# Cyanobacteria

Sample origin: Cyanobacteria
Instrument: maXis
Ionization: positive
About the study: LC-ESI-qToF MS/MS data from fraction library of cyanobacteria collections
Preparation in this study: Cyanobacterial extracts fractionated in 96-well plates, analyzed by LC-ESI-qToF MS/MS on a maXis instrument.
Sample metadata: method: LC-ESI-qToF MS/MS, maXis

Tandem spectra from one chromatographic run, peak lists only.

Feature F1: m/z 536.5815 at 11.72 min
268.2997 → 1000
534.0905 → 982
534.8591 → 928
165.1901 → 821
288.0908 → 821
426.0311 → 803
319.9536 → 785
376.4647 → 750
533.1201 → 714
320.9372 → 696
533.7067 → 679
533.8052 → 661
534.6611 → 643
492.7857 → 625
533.6534 → 625
534.5875 → 625
534.6243 → 625
533.5894 → 607

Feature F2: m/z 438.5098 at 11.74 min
371.2539 → 1000
301.0816 → 750
436.3402 → 703
384.2467 → 672
390.9482 → 641
123.8876 → 625
409.4606 → 625
160.9513 → 578
435.7879 → 578
226.8662 → 547
280.7137 → 547
380.8944 → 547

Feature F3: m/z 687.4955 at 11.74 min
685.7025 → 1000
598.5917 → 523
616.6360 → 424
489.3985 → 408
515.5254 → 393
615.6415 → 382
668.6727 → 382
597.5944 → 372
516.5214 → 361
584.1367 → 335
572.8900 → 304
684.7068 → 304
197.1324 → 298
350.3886 → 283
596.6057 → 283
636.8707 → 277
489.4557 → 272
323.3019 → 262
614.6356 → 262
618.6336 → 262
324.3531 → 256
226.9982 → 251
168.2138 → 246
279.2931 → 241
423.4672 → 241
651.7461 → 241
685.5825 → 241
341.3888 → 230
126.9304 → 225
401.3005 → 225
301.1507 → 220
350.4296 → 220
351.3573 → 220
382.3955 → 220
433.4136 → 220
541.5092 → 220

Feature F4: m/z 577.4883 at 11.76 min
577.4811 → 1000
575.5010 → 396
574.4880 → 109
575.3950 → 62
575.5842 → 29
135.1118 → 23
536.5679 → 23
492.5548 → 20
369.2861 → 20
137.0599 → 19
441.3098 → 19
474.8517 → 19
336.2661 → 19
415.3527 → 18
434.3796 → 18
533.3745 → 18
573.4992 → 18
230.9312 → 17
242.2767 → 17
397.2912 → 17
278.1414 → 17
552.6826 → 17
319.7253 → 17
424.3986 → 17
431.4310 → 17
450.9031 → 17
572.9865 → 17
109.0762 → 16
319.2344 → 16
465.3190 → 16
541.4492 → 16
185.1258 → 16
326.3110 → 16
439.1549 → 16
451.3639 → 16
519.3602 → 16

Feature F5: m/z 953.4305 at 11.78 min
362.9256 → 1000
226.9516 → 734
951.6658 → 155
158.9615 → 138
363.9320 → 107
475.2899 → 98
867.5682 → 96
863.5773 → 94
362.9868 → 91
321.1755 → 90
601.4023 → 86
607.2789 → 86
671.2722 → 86
227.9494 → 85
228.9513 → 81
615.2607 → 81
349.1862 → 78
583.3864 → 78
835.5571 → 78
292.9560 → 77
277.1233 → 75
399.2773 → 75
801.5988 → 75
685.5598 → 73
313.1857 → 72
364.9462 → 72
409.2419 → 72
462.0830 → 72
530.5466 → 72
610.9632 → 72
760.4893 → 72
871.5417 → 72
640.8687 → 70
949.6013 → 70
365.9735 → 68
366.2058 → 67

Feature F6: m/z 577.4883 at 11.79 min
577.4797 → 1000
575.4984 → 587
574.4926 → 81
575.4247 → 76
525.2919 → 69
331.2590 → 65
247.0838 → 60
518.5394 → 60
326.3204 → 59
541.4631 → 59
240.2641 → 58
535.2562 → 57
240.2147 → 53
364.3608 → 53
508.1359 → 53
575.2614 → 53
575.5958 → 53
298.2774 → 52
326.2894 → 52
501.3211 → 52
540.3336 → 49
284.2895 → 47
417.2451 → 47
236.2241 → 45
575.3282 → 44
298.9653 → 43
350.9869 → 43
354.3360 → 43
465.5165 → 43
505.1790 → 43
536.5832 → 43
282.3080 → 41
574.3998 → 39
492.5540 → 36

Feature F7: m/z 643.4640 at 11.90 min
235.1856 → 1000
337.3522 → 663
640.5870 → 497
365.3829 → 333
641.1003 → 292
575.6099 → 266
319.3044 → 250
338.3584 → 224
321.3138 → 212
641.6131 → 202
559.5337 → 192
153.0869 → 183
572.5325 → 179
177.1699 → 176
252.2353 → 167
217.2410 → 163
560.5468 → 163
263.2248 → 160
211.1955 → 157
320.3064 → 157
386.3409 → 157
429.2338 → 157
577.5065 → 157
601.6685 → 154
412.1193 → 151
519.4921 → 147
233.1363 → 144
242.2881 → 144
572.6516 → 144
599.6873 → 144
602.6841 → 144
194.1698 → 141
281.3176 → 141
366.3882 → 141
197.1631 → 138
207.1500 → 138

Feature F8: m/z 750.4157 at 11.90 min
613.6276 → 1000
709.5477 → 859
710.5546 → 427
614.6252 → 370
711.5563 → 246
712.5529 → 166
615.6309 → 158
227.0077 → 129
499.4563 → 127
693.5036 → 98
711.6365 → 79
747.7559 → 74
748.0200 → 69
747.0231 → 65
713.5791 → 64
573.5430 → 63
76.0873 → 57
735.5661 → 57
495.7070 → 54
495.8134 → 54
519.4890 → 52
399.3846 → 50
748.7628 → 49
345.3429 → 48
585.5534 → 48
253.1340 → 47
710.6520 → 47
295.2989 → 46
129.0812 → 45
494.6842 → 45
713.6239 → 45
333.1532 → 44
211.1203 → 43
246.1112 → 43
444.4610 → 43
748.4116 → 43

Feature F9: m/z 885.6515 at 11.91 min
295.0080 → 1000
227.0064 → 605
593.4120 → 354
592.4128 → 193
613.6268 → 188
594.4196 → 160
797.7518 → 153
159.0020 → 115
533.3801 → 108
883.8214 → 104
534.3844 → 86
573.5345 → 76
867.8544 → 66
867.7470 → 63
614.6260 → 63
601.5528 → 56
377.3210 → 55
297.0102 → 52
279.2592 → 51
785.7802 → 51
296.0138 → 50
541.4893 → 47
615.5539 → 46
869.7427 → 46
629.5914 → 45
574.5668 → 42
349.2859 → 41
467.6929 → 41
874.3928 → 41
595.4197 → 40
799.7784 → 40
868.8250 → 39
882.8163 → 38
229.0196 → 37
589.5436 → 37
770.7785 → 37

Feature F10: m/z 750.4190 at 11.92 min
709.5514 → 1000
613.6281 → 963
711.5549 → 585
614.6308 → 390
710.5566 → 351
712.5529 → 150
747.0219 → 136
748.0282 → 133
615.6226 → 119
713.5531 → 103
693.5197 → 94
499.4624 → 85
695.5071 → 75
694.5165 → 74
666.1265 → 67
387.2990 → 66
715.9101 → 66
520.4868 → 62
159.0008 → 60
333.3384 → 60
617.6779 → 59
631.5881 → 58
747.6985 → 57
710.7039 → 55
263.1835 → 54
146.1507 → 53
189.2094 → 53
563.0803 → 53
734.6395 → 53
573.5505 → 51
592.5102 → 50
630.7729 → 50
494.6697 → 49
613.7115 → 49
225.1818 → 48
567.6241 → 48

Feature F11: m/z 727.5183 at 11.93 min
685.6002 → 1000
663.6474 → 384
686.5897 → 381
687.5916 → 231
615.5801 → 196
337.1728 → 192
197.1664 → 189
603.6339 → 185
724.7338 → 185
243.1477 → 181
506.5097 → 174
146.9580 → 171
337.3584 → 171
311.1051 → 167
338.3623 → 167
366.2751 → 164
725.7220 → 164
475.4175 → 160
515.4576 → 160
661.7020 → 160
491.4361 → 157
293.2311 → 153
325.2614 → 153
337.2861 → 149
395.4251 → 149
182.1276 → 146
265.2087 → 146
307.2619 → 146
507.3837 → 146
245.1727 → 142
403.0579 → 142
517.4684 → 142
645.6229 → 142
709.6959 → 142
449.4744 → 139
534.4598 → 139

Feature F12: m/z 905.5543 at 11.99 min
903.7859 → 1000
577.3893 → 740
663.4461 → 732
902.8521 → 477
517.3509 → 441
901.8472 → 436
902.7807 → 382
578.3909 → 369
539.3730 → 316
901.7720 → 307
664.4480 → 246
518.3491 → 208
227.0066 → 201
489.3436 → 174
494.3503 → 174
593.4167 → 173
521.3513 → 168
540.3770 → 164
771.0509 → 164
624.4243 → 160
885.7792 → 152
579.3941 → 133
595.3994 → 127
505.3504 → 126
627.4137 → 124
476.3303 → 123
550.3937 → 120
567.0347 → 119
613.6349 → 117
615.5787 → 114
635.0280 → 113
616.5770 → 111
522.3605 → 110
321.2472 → 107
431.0057 → 107
521.3910 → 105

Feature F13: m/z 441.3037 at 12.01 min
371.2484 → 1000
306.3253 → 926
366.0748 → 911
436.9377 → 882
438.3906 → 765
300.3172 → 721
429.4428 → 721
280.9957 → 676
209.0357 → 662
271.1857 → 662
438.2911 → 662
209.2401 → 632
361.0608 → 617
399.0770 → 603
317.3132 → 588
361.4315 → 588
439.1062 → 588
267.0518 → 573
315.2339 → 573
375.3421 → 573
415.0084 → 558
275.1931 → 544
439.3835 → 544
182.0289 → 529
334.8311 → 515

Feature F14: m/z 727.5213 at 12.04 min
641.7860 → 1000
642.7903 → 848
685.7681 → 302
556.7059 → 243
723.8897 → 221
724.8857 → 176
725.8550 → 174
599.7241 → 167
725.3746 → 154
599.7568 → 145
686.7850 → 138
725.9026 → 138
660.8578 → 132
228.0690 → 130
321.0137 → 120
643.7865 → 110
489.5980 → 107
661.8514 → 107
725.9733 → 103
132.1575 → 101
208.2029 → 100
711.2699 → 98
348.3869 → 96
723.8489 → 96
540.0449 → 94
555.7037 → 94
700.2740 → 94
311.3250 → 92
714.0123 → 92
197.2088 → 91
499.4619 → 89
363.1037 → 87
364.1309 → 87
663.5833 → 87
244.2513 → 85
265.2642 → 85

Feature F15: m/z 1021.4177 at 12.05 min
431.1240 → 1000
227.0615 → 441
159.0433 → 293
432.1274 → 218
228.0687 → 95
363.0988 → 89
536.4998 → 84
152.0278 → 77
194.9785 → 76
604.5151 → 73
713.5867 → 73
885.2833 → 71
953.6329 → 71
121.9446 → 70
122.1536 → 68
60.0584 → 65
151.1528 → 65
624.0395 → 65
127.8560 → 64
283.2568 → 64
480.2948 → 64
483.4064 → 61
678.7313 → 61
349.3389 → 59
507.2562 → 59
714.8637 → 59
797.9557 → 59
299.3341 → 58
434.1462 → 58
690.7079 → 56
194.2204 → 55
244.1922 → 55
707.6586 → 55
709.8582 → 55
714.6721 → 55
434.8185 → 53

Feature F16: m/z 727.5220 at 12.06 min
641.7892 → 1000
685.7676 → 416
642.7920 → 272
555.7081 → 168
643.7879 → 148
556.7122 → 112
724.9083 → 91
686.7714 → 83
227.0619 → 78
664.8118 → 73
725.3628 → 68
725.9030 → 67
725.8817 → 66
661.8621 → 65
692.8664 → 65
425.3110 → 62
557.6616 → 59
679.8570 → 59
543.6651 → 58
554.1271 → 58
557.7149 → 58
382.0424 → 57
321.0178 → 55
658.5067 → 55
663.8188 → 55
484.4758 → 54
660.4238 → 54
669.9539 → 54
515.5733 → 53
309.3369 → 52
524.4344 → 52

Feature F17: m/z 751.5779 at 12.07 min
613.7789 → 1000
709.7255 → 600
614.7820 → 343
711.7250 → 289
710.7336 → 262
749.8561 → 140
521.6341 → 139
522.6445 → 103
712.7381 → 87
159.0400 → 74
693.6774 → 64
701.4980 → 64
557.6832 → 60
747.9738 → 59
613.9114 → 57
615.7847 → 57
749.9102 → 56
161.1022 → 51
379.4086 → 51
491.5301 → 46
713.7197 → 46
431.1323 → 45
749.2105 → 45
389.0436 → 43
423.5022 → 42
605.0938 → 42
175.2079 → 41
279.3278 → 41
442.5066 → 41
540.1660 → 41
738.2560 → 41
309.3575 → 41
357.3629 → 41
495.8047 → 40
522.4803 → 40
614.5281 → 40

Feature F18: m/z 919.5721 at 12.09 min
593.5604 → 1000
594.5678 → 308
916.1036 → 276
917.1046 → 268
575.5286 → 229
917.9872 → 203
531.5129 → 201
636.5837 → 184
635.5989 → 180
539.5110 → 154
535.4987 → 152
886.9846 → 152
691.6613 → 146
333.3770 → 143
533.5055 → 139
614.7839 → 139
532.5023 → 129
613.7817 → 129
521.5080 → 124
636.6554 → 122
305.8622 → 120
913.9028 → 120
108.0710 → 118
327.0345 → 116
608.5877 → 113
813.9311 → 111
591.5312 → 109
833.0379 → 109
353.3879 → 107
369.1973 → 107
813.5247 → 107
904.0100 → 107
535.5664 → 105
593.7020 → 105
538.6116 → 103
291.3421 → 101

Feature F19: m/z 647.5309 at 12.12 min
235.1881 → 1000
236.1909 → 336
321.3178 → 284
320.3080 → 150
319.3003 → 122
645.6543 → 117
237.1950 → 106
475.5255 → 89
322.3195 → 77
519.4899 → 59
263.2236 → 55
227.0069 → 51
282.3078 → 50
160.8078 → 46
602.6637 → 45
353.3178 → 42
401.2420 → 42
153.0875 → 41
547.5060 → 41
577.5994 → 41
522.5712 → 40
111.9845 → 39
264.2234 → 39
601.6716 → 39
362.2710 → 38
521.5330 → 38
599.6523 → 38
148.1234 → 37
193.1261 → 37
305.3217 → 37
476.5350 → 37
503.5756 → 37
311.3829 → 36
291.2305 → 35
407.3758 → 35
174.9808 → 35

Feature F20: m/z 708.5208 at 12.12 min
495.3858 → 1000
663.6144 → 694
551.4612 → 674
664.6183 → 461
496.3866 → 338
607.5396 → 244
439.3068 → 206
552.4653 → 201
608.5368 → 199
705.7106 → 169
440.3115 → 144
497.3958 → 135
639.6498 → 110
665.6225 → 97
641.6642 → 94
431.0146 → 87
553.4668 → 77
291.3290 → 69
703.4265 → 69
375.3911 → 66
498.3760 → 64
319.2868 → 63
561.4855 → 63
706.6980 → 63
287.2054 → 61
495.5005 → 61
181.2048 → 59
543.5417 → 59
569.5110 → 59
705.6341 → 59
151.1112 → 58
475.4504 → 57
264.2522 → 56
407.3856 → 56
496.1609 → 56
307.2552 → 53

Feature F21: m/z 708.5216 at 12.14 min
495.2662 → 1000
551.3287 → 723
663.4536 → 624
496.2701 → 302
664.4600 → 276
552.3327 → 272
439.2041 → 203
607.3920 → 169
608.3989 → 162
497.2755 → 98
440.2089 → 93
666.4704 → 89
441.2023 → 62
371.1701 → 60
639.5074 → 58
384.1420 → 57
665.4578 → 53
553.3480 → 40
609.3934 → 40
495.0746 → 39
706.5496 → 39
498.2773 → 38
706.9766 → 37
565.2654 → 36
262.1845 → 35
522.9268 → 35
441.3054 → 34
227.9494 → 32
606.8470 → 32
595.5055 → 31
669.9368 → 31
383.1426 → 31
420.3242 → 30
664.3386 → 30
437.2256 → 30
494.9594 → 30

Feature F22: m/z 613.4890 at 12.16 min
613.4809 → 1000
611.5243 → 41
549.4470 → 37
611.4183 → 26
611.9218 → 26
611.6436 → 23
226.9505 → 19
610.8586 → 19
611.2916 → 18
610.6784 → 15
570.3829 → 14
214.9972 → 13
569.4224 → 12
173.1492 → 12
185.8845 → 11
145.8771 → 11
605.1165 → 11
275.1779 → 11
473.9057 → 11
511.5550 → 11
570.4344 → 11
610.6446 → 11
392.2955 → 11
582.9189 → 11
555.4503 → 10
263.1228 → 10
424.3609 → 10
567.5193 → 10
577.4822 → 10
582.4056 → 10
603.6486 → 10
449.4748 → 10
543.5023 → 10
581.8958 → 10
604.4264 → 10
610.3176 → 10

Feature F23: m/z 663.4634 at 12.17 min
495.2661 → 1000
439.2018 → 439
607.3875 → 365
551.3225 → 295
440.2081 → 247
496.2653 → 207
552.3336 → 175
383.1439 → 169
661.5458 → 148
661.4671 → 145
226.9594 → 123
384.1419 → 114
441.2122 → 90
498.9066 → 86
431.9305 → 83
553.3320 → 83
307.1094 → 82
362.9237 → 78
205.0834 → 75
608.4011 → 69
235.1344 → 68
139.0709 → 65
235.1756 → 62
194.0926 → 61
633.9328 → 61
184.8764 → 59
223.1335 → 59
305.2298 → 59
462.1634 → 59
519.3546 → 59
551.2552 → 59
599.5428 → 59
147.1178 → 58
247.2178 → 58
251.0412 → 58
614.5587 → 58

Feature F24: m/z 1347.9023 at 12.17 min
685.4344 → 1000
686.4368 → 536
687.4411 → 109
688.4298 → 30
685.5513 → 29
613.4718 → 27
614.4896 → 25
703.4387 → 24
671.4100 → 23
608.8703 → 21
612.4930 → 21
627.9034 → 21
689.0232 → 20
921.4824 → 20
690.3927 → 19
681.6501 → 18
689.6294 → 18
1233.4170 → 18
472.2433 → 18
663.5219 → 18
683.2100 → 18
889.6310 → 18
387.1403 → 17
688.1381 → 17
411.1115 → 17
411.9918 → 17
471.0330 → 17
686.3453 → 17
557.5257 → 16
566.8936 → 16
583.1929 → 16
630.4547 → 16
683.2829 → 16
906.8348 → 16
226.9464 → 16
644.5560 → 16

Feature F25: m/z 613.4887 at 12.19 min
549.4429 → 1000
569.3757 → 667
611.4373 → 667
611.4875 → 482
610.4917 → 476
570.3714 → 399
313.2871 → 393
430.9175 → 369
610.4501 → 351
315.2666 → 333
573.3950 → 333
470.3765 → 327
501.5117 → 327
250.7889 → 315
611.9218 → 315
589.7385 → 304
258.8205 → 298
611.6901 → 286
593.8397 → 280
245.9426 → 274
471.0761 → 268
575.0262 → 268
105.0713 → 262
520.5845 → 262
158.9591 → 256
431.3225 → 256
493.5394 → 256
355.2800 → 250
475.9356 → 250
556.4451 → 250
411.9190 → 244
576.0002 → 244
607.7289 → 244
611.6262 → 244
492.5614 → 238
551.6243 → 238

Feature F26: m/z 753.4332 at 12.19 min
685.4343 → 1000
686.4396 → 344
751.5677 → 326
687.4423 → 137
614.4852 → 98
613.4784 → 80
615.4985 → 78
521.3788 → 76
711.3777 → 71
709.3843 → 71
688.4354 → 57
686.5173 → 52
522.3865 → 50
521.7125 → 44
309.2014 → 42
94.0675 → 37
710.3911 → 35
315.1147 → 34
751.6705 → 34
292.9690 → 33
347.0112 → 33
537.6661 → 33
558.8516 → 33
144.0438 → 32
179.1808 → 32
530.9443 → 32
624.8646 → 32
111.1184 → 31
158.9666 → 31
195.1838 → 31
160.9680 → 30
486.2780 → 30
685.2039 → 30
688.5320 → 30
423.0743 → 30
517.4601 → 30

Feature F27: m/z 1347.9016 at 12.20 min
685.4325 → 1000
686.4373 → 597
1347.8843 → 220
687.4390 → 172
688.4493 → 66
430.9147 → 32
664.4584 → 29
588.2217 → 28
601.4804 → 27
734.9464 → 26
685.7615 → 26
703.4401 → 25
735.4266 → 25
485.5496 → 24
488.8094 → 24
613.4708 → 24
1014.7784 → 24
726.4670 → 23
555.7645 → 23
678.5045 → 23
663.5115 → 22
795.4270 → 22
556.8021 → 22
561.1785 → 22
688.3387 → 22
320.8610 → 21
1042.7391 → 21
391.1727 → 21
614.4500 → 21
684.4382 → 21
689.4515 → 21
967.6083 → 21
409.3256 → 20
680.4686 → 20
1019.7428 → 20
498.9052 → 19

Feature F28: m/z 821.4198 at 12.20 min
685.4376 → 1000
686.4317 → 683
226.9508 → 357
161.1072 → 285
687.4469 → 143
157.0992 → 120
163.1235 → 116
158.9665 → 103
521.3840 → 94
818.5938 → 87
585.2326 → 86
155.1403 → 79
519.5450 → 79
154.1626 → 78
262.1324 → 78
164.1018 → 74
227.0633 → 74
163.8342 → 73
159.0871 → 71
156.1535 → 67
164.1351 → 67
146.1079 → 65
158.0995 → 65
162.1126 → 65
543.4042 → 65
688.4446 → 63
90.9775 → 62
155.1230 → 62
294.9482 → 62
522.3752 → 62
523.3356 → 62
663.4346 → 62
751.5804 → 62
755.5829 → 60
819.6036 → 60
385.1143 → 59

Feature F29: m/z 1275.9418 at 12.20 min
685.4360 → 1000
613.4767 → 667
686.4412 → 406
614.4883 → 286
617.4672 → 126
687.4139 → 126
702.8705 → 108
702.2467 → 86
609.4130 → 84
613.5967 → 84
615.4586 → 83
615.4986 → 81
688.4453 → 79
211.0955 → 76
413.2815 → 76
1275.9293 → 76
362.9291 → 71
649.5176 → 70
158.9616 → 68
981.0840 → 68
1234.9760 → 68
683.4597 → 66
686.5331 → 66
715.0904 → 66
737.1658 → 66
803.0967 → 66
611.4761 → 65
608.9022 → 63
859.4013 → 63
618.5121 → 61
685.2736 → 61
794.3103 → 61
430.9204 → 60
612.4872 → 60
636.3555 → 60
775.1083 → 60

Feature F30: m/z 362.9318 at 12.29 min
227.0612 → 1000
159.0414 → 791
360.4130 → 241
228.0585 → 117
361.3210 → 76
91.0244 → 53
295.1519 → 52
160.0516 → 51
254.0573 → 48
279.3219 → 46
140.0576 → 44
305.3141 → 43
227.0137 → 42
295.2477 → 41
80.8816 → 40
336.0368 → 40
140.1260 → 39
226.8188 → 39
266.2816 → 39
195.2000 → 38
229.0708 → 38
140.1802 → 36
149.1442 → 35
361.4072 → 35
267.2604 → 34
319.3412 → 34
161.0463 → 33

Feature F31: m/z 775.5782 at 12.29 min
573.6868 → 1000
519.6143 → 966
545.6429 → 832
547.6621 → 698
593.5582 → 664
227.0618 → 584
592.5470 → 570
773.2211 → 537
295.0869 → 517
548.6704 → 503
773.7285 → 456
520.6150 → 396
546.6540 → 382
773.9473 → 369
280.3239 → 349
711.9045 → 349
530.9432 → 342
159.0407 → 329
492.5981 → 329
494.8028 → 329
508.5951 → 329
522.6136 → 315
567.1476 → 315
637.1896 → 309
279.3210 → 302
523.6411 → 302
711.8184 → 302
292.3641 → 295
364.1138 → 295
499.4326 → 295
549.6577 → 295
737.9156 → 295
156.9187 → 288
229.0641 → 288
639.7970 → 288
754.5682 → 288

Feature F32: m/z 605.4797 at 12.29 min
603.6970 → 1000
520.8235 → 812
227.0605 → 768
603.7863 → 732
569.6525 → 580
191.1738 → 509
582.8007 → 429
574.1816 → 420
473.1591 → 411
559.6718 → 411
228.0588 → 402
216.1912 → 393
269.0894 → 393
215.1997 → 366
473.1201 → 366
567.7499 → 366
306.3377 → 357
562.8649 → 357
593.6503 → 357
201.0510 → 348
565.6030 → 348
602.7111 → 348
539.1494 → 339
561.1046 → 339
483.7540 → 330
491.4782 → 330
530.7047 → 330
589.7905 → 330
337.0885 → 321
421.3429 → 321
532.6741 → 321
602.8633 → 321
506.8141 → 312

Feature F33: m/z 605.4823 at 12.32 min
603.7794 → 1000
215.1917 → 780
603.6855 → 477
227.0589 → 447
159.0534 → 439
569.7706 → 424
571.6826 → 417
589.2809 → 386
278.3203 → 364
323.3765 → 364
461.4644 → 364
144.1581 → 341
603.7307 → 341
469.1170 → 333
538.8471 → 333
602.7038 → 333
389.4362 → 326
211.2543 → 318
247.2859 → 318
309.3862 → 318
517.5672 → 318
601.8179 → 318
261.2432 → 303
179.1546 → 295
544.7694 → 295
557.7640 → 295
481.4911 → 288
505.5985 → 288
518.8090 → 288
201.0503 → 280
477.2978 → 280
563.0330 → 280
287.2320 → 273
520.7834 → 273
482.7764 → 265
493.6725 → 265

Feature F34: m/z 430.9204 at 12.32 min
227.0605 → 1000
159.0406 → 214
295.0927 → 159
91.0191 → 145
428.4986 → 136
228.0652 → 91
229.0633 → 84
363.1045 → 80
349.3990 → 65
429.4181 → 60
160.0424 → 58

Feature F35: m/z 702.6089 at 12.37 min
431.1206 → 1000
262.3047 → 423
227.0616 → 346
499.1409 → 250
363.1000 → 203
221.2790 → 193
567.1584 → 186
502.7014 → 148
159.0416 → 135
569.6567 → 129
432.1219 → 112
639.8059 → 104
700.8793 → 97
164.1849 → 84
263.3083 → 84
699.3184 → 84
656.9050 → 80
503.7141 → 76
699.8949 → 70
276.3355 → 55
700.8605 → 55
236.2747 → 54
635.1739 → 54
295.0805 → 53
387.2917 → 47
568.1536 → 47
638.7891 → 45
207.2636 → 44
653.8561 → 43
250.2953 → 43
259.2883 → 42

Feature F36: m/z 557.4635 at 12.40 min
555.6068 → 1000
353.0641 → 970
329.0040 → 671
217.0345 → 627
554.6666 → 627
159.0420 → 612
555.1447 → 612
295.0827 → 597
555.7774 → 597
513.4859 → 582
420.4923 → 567
227.0607 → 552
373.4258 → 552
516.7030 → 552
555.7311 → 552
363.8470 → 537
489.6954 → 537
515.6581 → 537
364.0976 → 522
555.8572 → 522
554.8569 → 492
554.8097 → 448
555.6980 → 358

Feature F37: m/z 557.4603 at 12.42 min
526.4538 → 1000
148.9674 → 862
449.4016 → 862
484.0055 → 862
554.6133 → 862
284.9856 → 828
352.9756 → 828
111.1389 → 793
311.3714 → 793
554.5009 → 758
511.2866 → 724
498.6811 → 689
520.5613 → 689
555.2792 → 672
324.1810 → 655
331.3092 → 655
319.8267 → 638
555.4641 → 638
265.2376 → 603
516.5349 → 603
555.6321 → 552
554.7496 → 517
555.5756 → 448

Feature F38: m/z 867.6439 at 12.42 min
611.5794 → 1000
227.0081 → 654
279.2582 → 503
612.5810 → 487
767.6783 → 387
829.7568 → 387
431.0215 → 367
577.5831 → 340
291.2703 → 314
573.5449 → 309
865.8203 → 299
183.1629 → 293
660.9615 → 293
849.8663 → 288
373.3254 → 278
290.1333 → 272
567.0325 → 272
574.5582 → 272
545.5234 → 267
429.2998 → 257
434.9939 → 257
673.6266 → 257
165.1273 → 251
273.3320 → 251
442.4782 → 251
543.4100 → 251
531.4532 → 246
225.1604 → 241
320.9393 → 241
864.7557 → 241
423.3524 → 236
406.0399 → 230
592.9403 → 230
736.5546 → 230
536.4532 → 225
589.6198 → 225

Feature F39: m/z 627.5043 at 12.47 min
349.2822 → 1000
350.2874 → 175
351.2912 → 157
227.0105 → 100
563.5898 → 90
625.6688 → 89
625.6215 → 83
624.8286 → 82
624.7830 → 80
583.3777 → 75
544.0468 → 72
304.8831 → 65
158.9977 → 60
625.5262 → 60
311.3784 → 57
420.9848 → 57
561.1074 → 57
247.1871 → 56
279.2519 → 56
357.2187 → 54
491.5462 → 54
250.2480 → 52
317.2479 → 52
327.3289 → 52
556.6602 → 52
325.7210 → 51
103.1155 → 50
349.0565 → 50
448.0109 → 50
489.0074 → 50
146.1506 → 49
218.9671 → 49
224.0509 → 49
328.1794 → 47
352.2809 → 46
453.3017 → 46

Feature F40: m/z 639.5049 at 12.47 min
637.6798 → 1000
637.6393 → 647
578.9005 → 500
574.6361 → 440
305.2482 → 422
228.0134 → 414
493.4900 → 405
167.1443 → 379
179.0299 → 379
365.0092 → 379
558.8510 → 379
268.0397 → 371
371.2597 → 371
625.7084 → 371
363.0931 → 362
401.3411 → 362
437.2520 → 362
571.5291 → 354
637.0225 → 354
363.0173 → 345
227.0105 → 336
229.0184 → 336
345.3140 → 336
570.5249 → 336
569.5118 → 328
598.4070 → 328
606.0424 → 328
637.8668 → 328
218.1342 → 319
551.5433 → 311
597.6135 → 311
159.0027 → 302
575.6096 → 293

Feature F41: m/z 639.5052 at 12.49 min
639.4982 → 1000
226.9590 → 86
637.4814 → 73
530.5144 → 70
575.4778 → 70
637.4025 → 68
606.3693 → 55
560.0298 → 50
569.3732 → 49
158.9649 → 46
636.6003 → 46
571.5247 → 44
359.2158 → 43
601.4511 → 43
437.2050 → 41
636.3568 → 41
537.3903 → 40
183.1164 → 39
355.2320 → 39
571.4581 → 39
595.4594 → 39
598.3895 → 39
607.3720 → 39
482.5308 → 38
558.3824 → 38
289.1765 → 37
313.2807 → 37
636.5145 → 37
637.5950 → 37
229.2013 → 36
340.3481 → 36
384.2835 → 36
545.4767 → 36
567.2975 → 36
596.5067 → 36
409.1452 → 34
